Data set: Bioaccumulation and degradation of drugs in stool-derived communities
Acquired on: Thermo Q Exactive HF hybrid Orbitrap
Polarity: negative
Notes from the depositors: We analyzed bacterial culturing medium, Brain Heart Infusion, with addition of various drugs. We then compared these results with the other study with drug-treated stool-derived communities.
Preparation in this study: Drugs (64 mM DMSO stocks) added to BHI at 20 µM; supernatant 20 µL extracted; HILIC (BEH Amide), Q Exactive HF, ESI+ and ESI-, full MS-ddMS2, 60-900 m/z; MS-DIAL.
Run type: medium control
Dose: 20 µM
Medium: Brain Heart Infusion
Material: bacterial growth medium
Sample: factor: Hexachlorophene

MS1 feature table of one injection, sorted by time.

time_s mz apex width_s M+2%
127 234.101 6.1e5 2 -
127 493.188 5.1e5 2 -
127 671.306 3.4e5 4 -
127 404.114 2.5e5 3 -
127 375.121 2.2e5 3 -
127 264.076 1.9e5 3 -
127 413.277 1.7e5 7 -
127 539.268 1.7e5 3 -
127 125.035 1.6e5 3 -
127 188.035 1.6e5 2 -
127 135.030 1.4e5 3 -
127 353.172 1.3e5 6 -
127 405.225 1.5e6 3 -
127 441.236 9.8e5 2 -
127 245.114 9.7e5 4 -
127 259.130 7.6e5 6 -
127 61.987 6.6e5 4 -
127 153.066 3.2e5 3 -
127 246.098 3.0e5 4 -
127 303.050 2.3e5 3 -
127 281.126 2.0e5 3 -
127 454.232 1.5e5 3 -
127 477.213 1.5e5 2 -
127 445.246 1.4e5 3 -
128 261.055 6.8e5 3 -
128 443.178 2.3e5 3 -
128 440.201 1.9e5 4 -
128 385.246 1.7e5 3 -
128 468.247 1.7e5 3 -
128 692.400 1.3e5 3 -
128 326.209 1.5e6 5 -
128 342.167 1.0e6 3 -
128 358.181 3.8e5 8 -
128 100.003 3.2e5 4 -
128 348.193 2.6e5 3 -
128 392.220 2.1e5 4 -
128 361.137 1.5e5 3 -
128 314.184 1.3e6 3 -
128 139.984 1.0e6 3 -
128 322.131 3.4e5 2 -
128 429.218 1.9e5 4 -
128 362.209 1.9e5 2 -
128 317.136 1.7e5 5 -
128 246.146 1.3e5 3 -
129 295.112 7.7e5 3 -
129 378.143 5.6e5 3 -
129 219.008 4.5e5 3 -
129 264.088 4.0e5 4 -
129 526.234 3.5e5 2 -
129 195.114 1.9e5 2 -
129 602.288 1.3e5 2 -
129 68.995 7.8e5 7 -
129 302.151 5.7e5 3 -
129 424.184 5.3e5 2 -
129 233.172 5.0e5 2 -
129 367.163 2.7e5 2 -
129 536.263 2.3e5 2 -
129 333.029 1.9e5 2 -
129 415.220 1.7e5 4 -
130 344.146 7.8e5 2 -
130 296.100 6.0e5 2 -
130 116.928 3.7e5 9 -
130 477.272 2.7e5 3 -
130 215.140 2.2e5 2 -
130 309.121 2.0e5 4 -
130 183.092 1.7e5 2 -
130 280.083 1.4e5 1 -
130 437.277 1.2e6 5 -
130 428.202 4.4e5 2 -
130 603.265 3.9e5 1 -
130 579.352 2.4e5 2 -
130 522.330 2.3e5 5 -
130 383.194 2.2e5 7 -
130 439.209 2.1e5 3 -
130 552.268 2.0e5 2 -
130 399.262 1.9e5 3 -
130 470.214 1.8e5 2 -
130 535.278 1.6e5 2 -
130 377.204 1.5e5 2 -
130 655.384 1.4e5 2 -
131 360.195 5.4e5 4 -
131 219.088 3.2e5 2 -
131 396.172 3.2e5 3 -
131 343.149 2.1e5 2 -
131 431.230 1.5e5 6 -
132 205.839 1.6e6 2 -
132 201.802 1.4e6 4 -
132 193.815 7.9e5 3 -
132 368.102 6.5e5 2 -
132 209.833 5.4e5 2 -
132 486.203 4.3e5 2 -
132 256.822 4.2e5 2 -
132 215.868 4.1e5 2 -
132 412.173 4.0e5 3 -
132 151.061 3.8e5 4 -
132 219.845 3.8e5 2 -
132 253.827 3.5e5 2 -
132 197.066 3.3e5 4 -
132 258.819 3.2e5 2 -
132 397.246 3.1e5 5 -
132 217.865 2.6e5 2 -
132 401.205 2.3e5 3 -
132 205.073 2.3e5 2 -
132 284.114 2.1e5 3 -
132 197.056 2.0e5 4 -
132 127.869 2.0e5 3 -
132 262.072 1.9e5 2 -
132 221.842 1.7e5 2 -
132 448.149 1.4e5 2 -
132 227.049 9.9e5 3 -
132 116.071 8.6e5 19 -
132 545.283 8.5e5 2 -
132 92.927 7.3e5 5 -
132 228.088 5.9e5 3 -
132 133.015 4.3e5 2 -
132 302.162 4.0e5 2 -
132 239.044 3.9e5 3 -
132 214.072 3.4e5 7 -
132 419.170 3.4e5 3 -
132 201.088 3.4e5 3 -
132 290.104 3.3e5 3 -
132 221.903 3.1e5 3 -
132 353.147 3.0e5 2 -
132 435.238 3.0e5 2 -
132 315.156 2.9e5 3 -
132 151.039 2.9e5 3 -
132 257.151 2.8e5 2 -
132 125.872 2.7e5 3 -
132 386.194 2.7e5 2 -
132 232.119 2.3e5 2 -
132 250.039 2.3e5 2 -
132 491.215 2.0e5 2 -
132 394.158 1.9e5 2 -
132 281.091 1.9e5 2 -
132 285.000 1.8e5 5 -
132 353.113 1.7e5 4 -
132 411.261 1.6e5 2 -
132 163.846 1.5e5 2 -
132 256.119 1.6e6 3 -
132 166.832 1.5e6 5 -
132 350.185 1.4e6 4 30
132 402.118 1.4e6 2 -
132 392.106 1.4e6 3 -
132 302.151 1.3e6 2 -
132 259.049 1.1e6 2 -
132 592.292 1.0e6 2 32
132 197.012 9.4e5 3 -
132 230.114 9.1e5 3 -
132 266.092 8.9e5 3 -
132 380.196 7.6e5 3 30
132 324.157 6.8e5 3 -
132 338.139 6.8e5 2 -
132 426.236 5.9e5 2 -
132 344.219 5.8e5 4 -
132 230.067 5.4e5 3 -
132 98.798 4.9e5 2 -
132 230.153 4.7e5 3 -
132 360.133 4.7e5 3 -
132 94.924 4.5e5 5 -
132 272.125 4.3e5 3 -
132 98.800 4.1e5 2 -
132 192.033 4.0e5 2 -
132 473.254 3.9e5 3 -
132 261.046 3.8e5 2 -
132 292.096 3.8e5 2 -
132 505.194 3.7e5 3 -
132 283.082 3.5e5 2 -
132 289.141 3.4e5 2 -
132 293.091 3.2e5 3 -
132 413.205 3.2e5 3 -
132 469.231 3.2e5 3 -
132 212.033 3.0e5 3 -
132 226.108 2.9e5 2 -
132 302.066 2.9e5 3 -
132 348.193 2.8e5 3 -
132 268.089 2.8e5 4 -
132 295.053 2.7e5 2 -
132 174.839 2.7e5 5 -
132 164.797 2.6e5 3 -
132 333.131 2.5e5 4 -
132 172.842 2.5e5 3 -
132 241.083 2.4e5 4 -
132 308.102 2.3e5 3 -
132 336.134 2.1e5 3 -
132 407.207 2.1e5 2 -
132 362.130 1.9e5 2 -
132 498.257 1.8e5 6 -
132 164.876 1.8e5 4 -
132 451.178 1.8e5 5 -
132 479.264 1.6e5 6 -
132 718.369 1.6e5 3 -
132 396.155 1.6e5 3 -
132 226.120 1.6e5 2 -
133 153.868 1.5e6 5 -
133 161.842 1.5e6 5 -
133 177.040 1.0e6 5 -
133 127.025 9.8e5 2 -
133 427.220 9.8e5 2 -
133 463.197 9.3e5 3 -
133 217.030 8.8e5 5 -
133 338.128 6.0e5 2 -
133 166.017 5.7e5 3 -
133 132.946 5.1e5 3 -
133 407.113 4.9e5 2 -
133 234.044 4.8e5 3 -
133 394.102 4.5e5 3 -
133 482.299 4.4e5 2 -
133 116.017 4.2e5 2 -
133 183.015 3.9e5 4 -
133 602.332 3.5e5 3 -
133 320.125 3.5e5 3 -
133 352.128 3.3e5 3 -
133 465.194 3.3e5 2 -
133 301.070 3.0e5 3 -
133 188.092 2.8e5 3 -
133 170.833 2.4e5 2 -
133 269.037 2.4e5 3 -
133 241.119 2.2e5 3 -
133 100.933 2.2e5 5 -
133 372.156 2.2e5 2 -
133 415.163 2.1e5 2 -
133 83.529 2.1e5 3 -
133 66.284 2.0e5 3 -
133 233.060 1.9e5 3 -
133 359.146 1.8e5 5 -
133 384.169 1.8e5 2 -
133 371.230 1.7e5 3 -
133 156.865 1.5e5 3 -
133 292.107 1.4e5 2 -
133 78.958 1.4e5 3 -
133 74.535 1.3e5 3 -
133 89.024 1.5e6 5 -
133 564.260 1.3e6 3 45
133 182.031 1.1e6 5 -
133 155.865 8.5e5 5 -
133 417.218 7.8e5 3 -
133 687.420 7.1e5 3 -
133 159.845 5.4e5 3 -
133 227.033 4.4e5 2 -
133 185.165 4.0e5 3 -
133 285.076 3.8e5 3 -
133 274.141 3.4e5 3 -
133 651.326 3.1e5 3 -
133 236.929 2.9e5 2 -
133 360.178 2.6e5 3 -
133 468.247 2.2e5 3 -
133 217.083 2.1e5 2 -
133 154.868 2.1e5 3 -
133 310.118 2.1e5 2 -
133 185.031 2.1e5 3 -
133 168.832 2.0e5 3 -
133 137.071 1.8e5 2 -
133 74.536 1.7e5 3 -
133 172.957 1.7e5 3 -
133 83.530 1.6e5 3 -
133 333.167 1.4e5 6 -
134 336.170 1.6e6 4 -
134 337.089 8.5e5 2 -
134 136.891 7.4e5 4 -
134 290.139 7.4e5 2 -
134 453.195 5.9e5 3 -
134 326.115 5.6e5 2 -
134 372.144 5.0e5 2 -
134 429.182 4.7e5 4 -
134 455.192 3.9e5 2 -
134 292.136 3.0e5 2 -
134 115.920 2.9e5 5 -
134 254.151 2.8e5 2 -
134 264.099 2.7e5 2 -
134 219.008 2.4e5 2 -
134 164.873 2.2e5 5 -
134 581.226 1.5e5 3 -
134 157.862 1.5e5 5 -
134 327.135 5.1e5 3 -
134 328.113 3.0e5 2 -
134 89.969 2.2e5 2 -
134 363.112 1.7e5 2 -
134 199.072 1.5e5 5 -
134 374.141 1.4e5 3 -
134 82.971 1.3e6 3 -
134 332.126 5.7e5 3 -
134 70.945 5.3e5 4 -
134 142.972 5.3e5 3 -
134 140.975 4.7e5 3 -
134 72.942 4.4e5 3 -
134 87.972 4.0e5 3 -
134 195.976 3.8e5 3 -
134 135.894 2.8e5 4 -
134 193.979 2.7e5 2 -
134 197.973 1.9e5 3 -
134 370.099 1.8e5 2 -
135 329.127 1.1e6 3 38
135 227.069 7.0e5 2 -
135 251.059 5.2e5 2 -
135 279.099 4.1e5 2 -
135 174.946 3.2e5 3 -
135 156.846 1.8e5 2 -
135 427.185 1.5e6 5 -
135 117.018 1.5e6 17 -
135 108.901 1.4e6 2 -
135 200.067 1.1e6 2 -
135 328.094 8.6e5 2 -
135 221.024 8.3e5 2 -
135 238.041 6.6e5 2 -
135 488.262 6.1e5 3 -
135 170.056 5.9e5 2 -
135 370.154 5.3e5 3 -
135 290.104 5.0e5 2 -
135 373.177 4.9e5 2 -
135 215.082 3.9e5 2 -
135 228.037 3.4e5 5 -
135 183.082 3.2e5 5 -
135 265.083 2.5e5 2 -
135 231.044 2.0e5 6 -
135 146.045 2.0e5 6 -
135 229.083 1.8e5 2 -
135 193.090 1.6e5 2 -
135 322.098 1.5e5 2 -
136 205.839 7.4e5 2 -
136 362.185 7.3e5 2 -
136 207.836 7.0e5 2 -
136 299.102 6.6e5 2 -
136 231.098 6.1e5 4 -
136 300.157 6.1e5 3 -
136 152.002 5.9e5 2 -
136 334.178 5.9e5 3 -
136 527.192 5.7e5 2 -
136 330.167 4.9e5 2 -
136 247.049 4.7e5 2 -
136 425.193 4.7e5 2 -
136 164.002 4.2e5 2 -
136 423.181 4.1e5 2 -
136 320.102 4.1e5 2 -
136 159.029 3.7e5 2 -
136 449.181 3.5e5 3 -
136 309.109 3.3e5 2 -
136 319.094 3.3e5 4 -
136 212.056 3.2e5 2 -
136 462.246 3.1e5 2 -
136 491.215 2.9e5 2 -
136 483.246 2.7e5 5 -
136 221.033 2.7e5 2 -
136 247.076 2.5e5 2 -
136 245.078 2.4e5 2 -
136 328.152 2.3e5 2 -
136 301.141 2.2e5 2 -
136 134.865 2.0e5 6 -
136 443.288 1.6e5 3 -
136 247.039 1.5e5 3 -
136 279.075 1.4e5 3 -
136 301.151 1.4e5 2 -
136 350.185 1.5e6 2 -
136 286.141 1.5e6 2 -
136 369.178 1.2e6 2 -
136 245.114 1.2e6 2 -
136 366.180 1.1e6 2 -
136 252.057 7.3e5 2 -
136 215.067 5.6e5 2 -
136 442.231 5.5e5 2 -
136 316.152 4.6e5 6 -
136 112.040 3.5e5 2 -
136 257.114 3.5e5 2 -
136 386.157 3.3e5 2 -
136 228.088 3.3e5 2 -
136 322.118 2.6e5 2 -
136 132.867 2.6e5 6 -
136 252.112 2.2e5 2 -
136 105.018 1.7e5 4 -
136 115.039 1.7e5 4 -
136 299.016 1.6e5 7 -
136 200.092 1.6e5 4 -
136 102.019 1.4e5 17 -
137 314.209 1.4e6 2 -
137 466.231 6.4e5 2 -
137 495.206 4.3e5 2 -
137 457.163 4.2e5 2 -
137 368.142 3.3e5 3 -
137 415.202 2.2e5 5 -
137 279.012 8.4e5 2 -
137 95.807 3.1e5 2 -
137 95.809 2.4e5 2 -
137 331.207 2.1e5 3 -
137 164.663 2.0e5 2 -
137 222.088 1.4e5 2 -
137 253.094 1.4e5 3 -
137 467.191 1.5e6 2 -
137 118.930 1.5e6 3 -
137 406.118 1.4e6 2 -
137 445.129 1.4e6 2 -
137 238.004 9.1e5 2 -
137 184.072 8.6e5 3 -
137 551.320 7.0e5 3 -
137 241.038 6.1e5 2 -
137 165.068 5.5e5 2 -
137 360.977 5.2e5 2 -
137 120.927 4.6e5 3 -
137 240.001 4.3e5 2 -
137 208.114 4.3e5 2 -
137 116.050 3.8e5 2 -
137 249.088 3.0e5 2 -
